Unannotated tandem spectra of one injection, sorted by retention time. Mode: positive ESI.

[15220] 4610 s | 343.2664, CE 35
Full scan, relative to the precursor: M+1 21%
325.341 100

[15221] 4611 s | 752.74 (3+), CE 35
991.469 100
1952.541 93
992.112 52
1972.942 33
1981.261 30
1950.288 21
1984.863 18
1971.326 15
1964.081 14
1979.375 13
1997.245 13
1926.877 12
1985.745 12
1989.705 11
1914.320 11
1918.602 11
923.844 10
1093.813 8

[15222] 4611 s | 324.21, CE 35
268.226 100

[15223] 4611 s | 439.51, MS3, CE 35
154.955 100
210.689 45
151.199 24
211.357 22
213.378 15
183.281 13
267.317 12
126.926 9

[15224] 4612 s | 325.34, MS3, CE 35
307.307 100
247.299 46
185.050 11
123.043 10
170.837 9
137.015 8
197.163 8
168.993 7
173.094 7
223.133 6
289.195 6
279.215 6
282.931 6
108.941 5
181.015 5
229.061 5
135.148 5
130.817 5

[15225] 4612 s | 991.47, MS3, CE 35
884.611 100
924.170 94
952.345 86
638.462 54
855.164 43
974.180 40
785.003 35
648.930 33
965.785 32
429.378 27
605.297 26
748.854 25
545.030 24
951.721 22
949.203 20
677.312 17
768.012 15
795.280 14

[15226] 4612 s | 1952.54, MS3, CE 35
1948.842 100
1830.861 92
1946.961 81
1941.151 64
1926.175 34
1872.872 31
1838.933 30
1885.034 23
1906.819 17
1921.939 17
1918.253 16
1654.509 15
1897.103 14
1861.294 14
1927.390 14
1863.182 14
1906.112 13
1929.536 12

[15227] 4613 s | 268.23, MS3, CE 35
212.108 100
252.139 6

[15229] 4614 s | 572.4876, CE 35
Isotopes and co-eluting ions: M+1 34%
439.366 100
327.299 66
383.381 35
411.344 26
299.297 21
355.339 21
554.164 6

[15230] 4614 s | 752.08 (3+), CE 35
991.017 100
991.730 83
1956.914 78
1991.103 45
1971.155 40
1980.061 34
1983.427 28
1955.433 27
1940.325 23
1093.354 23
1908.124 22
923.573 21
1930.071 20
1998.519 17
1966.927 16
1996.379 15
1903.683 11
1984.932 10

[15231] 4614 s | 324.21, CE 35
268.195 100

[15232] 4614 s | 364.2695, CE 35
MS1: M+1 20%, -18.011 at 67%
347.351 100
327.811 70
318.358 69
326.800 53
328.712 52
213.189 38
123.030 29
237.085 28
253.732 27
151.088 25
279.230 23
206.980 19
130.918 19
107.042 19
183.925 18
278.209 17
307.851 17
320.756 16

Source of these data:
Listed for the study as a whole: food metagenome, blank sample
Mass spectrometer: LTQ-FT (Thermo Fisher Scientific)
Run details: organism: food metagenome; food: Cheese (Parmesan)
Study: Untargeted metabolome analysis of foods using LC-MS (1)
